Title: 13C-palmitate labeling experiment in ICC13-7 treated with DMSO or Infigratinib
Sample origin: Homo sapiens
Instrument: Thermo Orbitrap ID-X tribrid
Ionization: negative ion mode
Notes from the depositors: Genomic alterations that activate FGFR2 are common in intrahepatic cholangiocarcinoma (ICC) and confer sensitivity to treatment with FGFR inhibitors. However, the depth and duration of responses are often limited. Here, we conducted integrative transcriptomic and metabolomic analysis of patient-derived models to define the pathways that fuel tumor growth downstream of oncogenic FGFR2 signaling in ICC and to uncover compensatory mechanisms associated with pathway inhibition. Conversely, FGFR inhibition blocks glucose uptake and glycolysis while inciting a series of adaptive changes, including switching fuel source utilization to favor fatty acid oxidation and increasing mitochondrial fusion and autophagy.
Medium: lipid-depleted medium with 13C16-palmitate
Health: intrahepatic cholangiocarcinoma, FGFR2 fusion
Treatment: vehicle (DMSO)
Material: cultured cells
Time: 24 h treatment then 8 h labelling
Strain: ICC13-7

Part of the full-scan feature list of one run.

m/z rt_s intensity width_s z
175.043 1228 5.3e5 11 -
173.104 1228 1.1e5 13 -
116.929 1229 3.0e5 5 -
144.975 1229 1.8e5 8 -
122.967 1229 9.3e4 5 -
100.986 1231 8.1e5 8 -
162.960 1231 8.9e4 11 -
144.975 1232 1.8e5 11 -
172.958 1232 1.6e5 22 -
156.943 1232 1.2e5 19 1
100.986 1234 1.3e6 6 -
166.957 1234 2.6e5 5 -
116.929 1234 2.4e5 6 -
188.939 1234 2.1e5 4 -
122.968 1234 1.9e5 8 1
95.980 1234 8.7e4 167 -
175.043 1235 3.7e5 19 1
162.960 1236 6.7e5 5 -
122.968 1236 5.2e5 8 1
144.975 1236 4.4e5 8 -
294.903 1236 1.6e5 11 -
194.906 1236 9.6e4 11 -
122.967 1237 7.4e5 8 1
100.986 1237 2.4e5 4 -
162.960 1237 2.1e5 6 -
144.975 1237 1.9e5 7 -
166.958 1237 1.4e5 5 -
175.043 1237 1.2e5 6 1
122.968 1239 1.2e6 8 1
144.975 1239 9.1e5 8 -
116.929 1239 1.3e5 5 -
222.915 1239 8.0e4 18 -
122.967 1240 1.2e6 5 1
144.975 1240 2.3e5 8 -
156.943 1240 1.3e5 10 -
162.960 1243 5.9e5 5 -
134.973 1243 1.2e5 8 -
76.970 1244 6.2e5 10 -
294.907 1244 7.5e4 8 -
162.960 1245 7.5e5 10 -
188.940 1245 2.0e5 6 -
144.976 1245 1.9e5 3 -
347.886 1247 1.5e6 7 -
204.913 1247 2.8e5 10 -
367.895 1247 1.1e5 10 -
206.950 1249 3.3e5 64 -
134.973 1249 1.9e5 12 -
462.868 1249 1.5e5 10 -
165.973 1249 1.4e5 5 -
420.877 1249 1.2e5 17 -
579.810 1249 7.4e4 15 -
100.986 1250 3.6e5 3 -
440.886 1252 2.6e5 29 1
175.043 1252 1.8e5 12 -
162.960 1253 8.7e5 8 1
356.904 1254 5.0e5 36 -
268.924 1254 4.7e5 29 -
165.973 1254 1.9e5 7 1
156.955 1254 1.3e5 15 -
182.931 1254 1.2e5 11 -
160.949 1254 1.1e5 10 1
100.985 1255 3.5e5 10 -
76.970 1257 6.0e5 7 -
140.978 1257 2.8e5 20 -
314.900 1257 2.0e5 19 -
230.936 1257 1.2e5 112 -
397.864 1257 9.4e4 12 -
178.934 1257 9.2e4 7 -
515.850 1257 8.9e4 17 -
162.960 1257 8.8e5 6 -
116.960 1257 1.6e5 8 1
166.959 1259 2.4e5 7 -
367.895 1259 1.6e5 21 -
526.841 1259 1.0e5 24 -
161.976 1259 9.0e4 11 1
409.886 1259 8.9e4 24 -
718.760 1259 8.2e4 24 -
162.960 1260 9.0e5 5 1
144.975 1260 3.1e5 5 -
166.958 1260 2.7e5 7 -
138.941 1260 1.9e5 12 -
184.968 1261 9.4e5 35 -
336.895 1261 6.4e5 45 -
310.878 1261 4.9e5 14 -
178.934 1261 1.4e5 5 -
105.000 1261 1.3e5 10 -
156.955 1261 1.1e5 21 -
100.002 1264 3.6e5 13 1
100.986 1265 1.4e6 5 -
166.958 1265 1.2e6 5 -
144.975 1265 1.0e6 5 -
188.939 1265 1.0e6 5 -
116.960 1265 1.5e5 5 1
100.002 1265 1.4e5 9 1
134.973 1265 8.8e4 9 -
160.949 1266 2.5e5 13 1
162.960 1267 9.3e5 5 -
165.973 1267 4.1e5 17 1
100.002 1267 3.4e5 5 1
116.960 1267 2.9e5 9 1
138.941 1267 2.8e5 5 -
386.873 1268 9.8e4 14 -
515.850 1268 9.4e4 32 -
428.864 1268 9.4e4 12 -
620.783 1268 8.0e4 42 -
100.986 1269 1.5e6 5 -
188.939 1269 1.0e6 5 -
116.960 1269 1.8e5 7 -
138.942 1269 1.3e5 8 1
160.949 1269 1.2e5 9 1
134.973 1269 8.8e4 7 -
100.002 1271 4.9e5 5 1
182.931 1271 3.1e5 15 -
288.896 1271 2.5e5 37 -
178.934 1271 1.8e5 13 -
500.824 1271 1.7e5 37 -
363.860 1271 1.5e5 28 -
372.878 1271 1.3e5 39 -
287.912 1271 8.9e4 14 -
162.960 1272 9.0e5 5 -
416.842 1273 6.5e5 37 1
408.855 1273 5.3e5 39 -
350.870 1273 4.9e5 39 -
375.869 1273 3.8e5 39 1
116.960 1273 3.6e5 7 -
628.770 1273 1.8e5 37 -
439.855 1273 1.2e5 37 -
840.698 1273 7.5e4 44 -
166.958 1274 1.5e6 5 -
160.949 1274 4.2e5 12 1
138.942 1274 2.9e5 7 -
175.043 1274 1.8e5 16 -
134.973 1274 1.7e5 8 -
143.991 1274 1.5e5 14 -
244.906 1275 1.0e6 37 -
310.878 1275 8.0e5 30 -
522.806 1275 2.4e5 37 -
456.834 1275 2.2e5 39 -
562.798 1275 1.2e5 39 -
394.860 1275 1.2e5 23 -
302.891 1275 1.2e5 35 -
364.879 1275 1.0e5 28 -
344.882 1275 8.1e4 26 -
72.970 1275 7.5e4 21 -
162.960 1276 8.7e5 3 -
116.960 1276 1.3e5 6 -
160.950 1276 7.5e4 5 -
355.873 1278 7.7e5 39 1
178.934 1278 1.8e5 9 -
287.912 1278 1.0e5 21 -
327.904 1278 9.0e4 23 -
156.955 1278 7.9e4 9 -
718.760 1278 7.6e4 16 -
144.975 1278 1.5e6 4 1
100.002 1278 5.3e5 12 1
165.973 1278 4.8e5 9 -
116.960 1278 4.1e5 16 -
160.949 1278 3.9e5 5 -
182.931 1278 3.2e5 20 -
138.941 1278 2.6e5 5 -
134.973 1278 1.6e5 14 -
175.043 1278 1.5e5 9 1
204.913 1280 1.5e6 21 1
336.403 1280 9.7e4 14 -
138.942 1281 1.1e5 7 -
143.991 1282 1.7e5 9 -
178.934 1282 1.5e5 5 -
221.940 1282 9.5e4 32 -
160.949 1283 3.7e5 5 1
138.942 1283 2.9e5 9 -
165.973 1284 4.6e5 5 1
161.976 1284 2.3e5 25 -
348.888 1284 1.2e5 47 -
162.960 1285 8.6e5 5 1
138.941 1285 9.8e4 9 -
100.002 1287 5.9e5 7 1
397.864 1287 1.9e5 23 -
178.934 1287 1.3e5 14 -
144.975 1288 1.6e6 3 -
165.973 1288 4.9e5 5 -
160.949 1288 3.1e5 9 1
175.043 1288 1.5e5 9 -
100.002 1289 5.0e5 7 1
462.868 1289 1.0e5 11 -
156.955 1289 9.6e4 9 -
389.385 1289 8.8e4 30 -
164.964 1289 7.3e4 11 -
162.960 1290 9.2e5 5 -
165.974 1290 2.6e5 8 -
100.002 1291 6.3e5 11 -
431.868 1291 2.9e5 18 -
162.961 1291 2.6e5 7 -
143.991 1291 1.8e5 6 -
428.864 1291 8.5e4 14 -
165.973 1292 4.9e5 5 -
116.960 1292 2.2e5 7 -
162.960 1294 9.0e5 5 -
205.966 1296 9.2e5 39 1
76.970 1296 6.0e5 9 -
161.976 1296 2.9e5 48 -
138.941 1296 9.8e4 5 -
504.859 1296 7.6e4 14 -
143.991 1297 2.4e5 8 -
134.973 1297 2.0e5 9 -
175.043 1297 1.5e5 8 1
116.960 1297 9.2e4 9 -
184.968 1298 1.0e6 24 1
165.973 1298 5.0e5 5 1
356.904 1298 4.4e5 25 -
353.888 1298 1.4e5 32 -
116.960 1298 1.2e5 8 -
336.403 1298 1.0e5 34 -
80.012 1298 9.2e4 112 -
296.908 1298 9.0e4 105 -
368.884 1298 7.7e4 48 -
162.960 1299 9.1e5 5 -
100.002 1299 1.1e5 7 -
348.387 1301 2.7e5 93 -
96.988 1301 1.8e5 110 -
356.399 1301 1.5e5 30 -
401.370 1301 1.4e5 58 -
105.000 1301 1.4e5 18 -
483.866 1301 1.3e5 60 -
156.955 1301 1.0e5 9 -
138.941 1301 7.8e4 15 -
406.871 1301 7.8e4 41 -
100.002 1301 5.5e5 7 -
139.994 1301 8.2e4 14 -
268.924 1303 5.1e5 44 -
824.724 1303 3.1e5 51 -
312.914 1303 3.0e5 103 -
417.894 1303 1.9e5 67 -
665.778 1303 1.4e5 34 -
568.832 1303 1.3e5 41 -
162.960 1304 9.4e5 5 -
311.930 1305 5.7e5 44 -
76.970 1305 5.4e5 9 -
140.978 1305 3.6e5 46 -
431.868 1305 3.6e5 39 -
325.904 1305 3.1e5 65 -
420.877 1305 2.3e5 37 -
579.810 1305 9.2e4 41 -
632.792 1305 8.9e4 32 -
390.379 1305 7.9e4 14 -
537.832 1305 7.8e4 32 -
165.973 1306 5.7e5 9 -
143.991 1306 1.9e5 16 -
134.973 1306 1.8e5 9 -
271.938 1307 9.2e5 71 1
205.966 1307 8.2e5 23 -
377.902 1307 3.4e5 60 1
183.984 1307 1.8e5 19 -
559.814 1307 1.8e5 44 -
368.384 1307 1.5e5 48 -
105.000 1307 1.3e5 5 -
495.841 1307 9.7e4 23 -
156.955 1307 9.5e4 14 -
654.787 1307 7.8e4 30 -
162.960 1308 9.1e5 8 -
440.860 1310 9.8e5 100 -
184.968 1310 9.8e5 5 -
100.002 1310 6.2e5 7 -
356.904 1310 5.0e5 16 -
140.978 1310 3.2e5 9 -
401.370 1310 1.7e5 30 -
590.814 1310 1.1e5 64 -
355.920 1310 9.7e4 69 -
245.958 1310 8.3e4 67 -
165.973 1311 6.0e5 5 1
100.002 1311 2.5e5 9 -
175.043 1311 1.6e5 23 -
134.973 1311 1.1e5 11 -
184.968 1312 9.1e5 9 -
389.877 1312 5.8e5 55 -
440.886 1312 2.5e5 74 1
314.900 1312 2.3e5 55 -
718.760 1312 1.7e5 44 -
526.841 1312 1.4e5 37 -
295.405 1312 1.2e5 67 -
515.850 1312 1.1e5 41 -
451.877 1312 1.1e5 25 -
930.688 1312 7.6e4 44 -
100.002 1313 4.9e5 9 -
336.895 1314 6.8e5 51 1
229.935 1314 1.7e5 108 -
402.872 1314 9.6e4 103 -
190.944 1314 8.9e4 16 -
579.823 1314 8.7e4 48 -
165.973 1315 4.9e5 8 -
139.994 1315 7.4e4 18 -
272.922 1317 1.1e6 110 -
506.832 1317 9.7e5 98 -
612.796 1317 8.5e5 91 1
165.973 1317 5.6e5 7 1
484.850 1317 5.3e5 100 -
546.824 1317 3.2e5 93 -
473.859 1317 1.7e5 48 -
311.897 1317 1.6e5 62 -
183.984 1317 1.5e5 9 -
453.850 1317 1.3e5 51 -
364.879 1317 1.2e5 46 -
250.940 1317 1.2e5 118 -
621.814 1317 9.3e4 39 -
162.960 1317 9.3e5 5 -
378.886 1319 6.1e5 100 -
100.002 1319 5.3e5 9 1
568.833 1319 1.2e5 18 -
156.955 1319 9.9e4 9 -
134.973 1320 1.9e5 14 -
116.960 1320 1.5e5 14 -
356.904 1321 4.9e5 28 -
140.978 1321 2.9e5 14 -
189.943 1321 1.3e5 34 -
162.960 1322 9.5e5 7 1
165.974 1322 2.4e5 5 1
100.002 1322 1.1e5 5 1
367.895 1324 1.7e5 48 -
105.000 1324 1.4e5 14 -
409.886 1324 1.1e5 39 -
526.841 1324 1.1e5 12 -
400.863 1324 7.6e4 12 -
400.876 1324 7.5e4 11 -
165.973 1324 4.9e5 7 -
100.002 1324 4.5e5 7 -
134.973 1324 1.7e5 6 -
160.949 1324 1.3e5 12 1
143.991 1324 1.1e5 18 -
184.968 1326 9.4e5 13 -
462.868 1326 1.6e5 44 -
182.931 1326 1.5e5 9 -
178.934 1326 8.3e4 7 -
162.960 1327 9.4e5 3 -
144.976 1327 3.9e5 5 -
166.958 1327 3.6e5 5 -
188.940 1327 3.4e5 5 -
100.002 1327 1.1e5 9 -
100.002 1328 4.1e5 7 -
156.955 1328 1.3e5 5 -
165.973 1329 4.3e5 5 -
160.949 1329 2.3e5 7 -
138.942 1329 2.1e5 9 -
175.043 1329 1.5e5 12 -
100.002 1330 4.5e5 14 -
526.841 1330 8.4e4 16 -
162.960 1331 8.9e5 7 1
204.913 1333 1.1e6 14 -
140.978 1333 2.8e5 21 -
386.873 1333 8.5e4 14 -
190.944 1333 7.7e4 26 -
100.986 1334 1.3e6 3 1
188.939 1334 9.3e5 5 -
144.976 1334 9.2e5 5 1
116.960 1335 3.0e5 14 1
156.955 1335 1.4e5 16 -
439.855 1335 8.9e4 35 -
162.960 1336 9.5e5 7 1
100.002 1336 9.4e4 9 -
408.855 1337 5.2e5 30 1
116.960 1337 4.5e5 7 1
165.973 1337 3.6e5 7 1
182.931 1337 3.2e5 9 -
628.770 1337 1.6e5 33 -
344.882 1337 9.4e4 28 -
840.698 1337 7.4e4 28 -
144.975 1338 1.3e6 5 1
138.941 1338 3.7e5 7 -
116.960 1338 2.5e5 5 -
355.873 1340 7.6e5 31 1
160.949 1340 3.8e5 7 1
134.973 1340 1.9e5 14 -
562.798 1340 1.1e5 31 -
161.976 1340 9.6e4 8 1
428.864 1340 8.7e4 33 -
386.873 1340 8.2e4 9 -
352.868 1340 8.2e4 9 -
162.960 1341 8.0e5 5 -
116.960 1341 1.2e5 7 -
165.974 1341 1.0e5 5 -
184.968 1342 8.6e5 29 -
375.869 1342 2.9e5 26 1
397.864 1342 1.6e5 23 -
116.960 1343 6.8e5 6 -
160.949 1343 5.5e5 5 -
165.973 1343 2.6e5 9 -
138.941 1343 1.9e5 9 -
134.973 1345 1.9e5 10 -
394.860 1345 1.5e5 16 -
144.976 1345 5.4e5 5 -
188.939 1345 5.0e5 5 -
416.842 1347 9.8e5 31 1
116.960 1347 7.5e5 7 1
182.931 1347 6.8e5 11 -
522.806 1347 2.5e5 33 -
175.043 1347 1.9e5 19 -
302.891 1347 1.2e5 29 -
383.856 1347 9.7e4 24 -
386.873 1347 8.6e4 10 -
160.949 1348 7.3e5 5 1
100.985 1348 3.5e5 7 -
138.942 1349 8.0e5 8 -
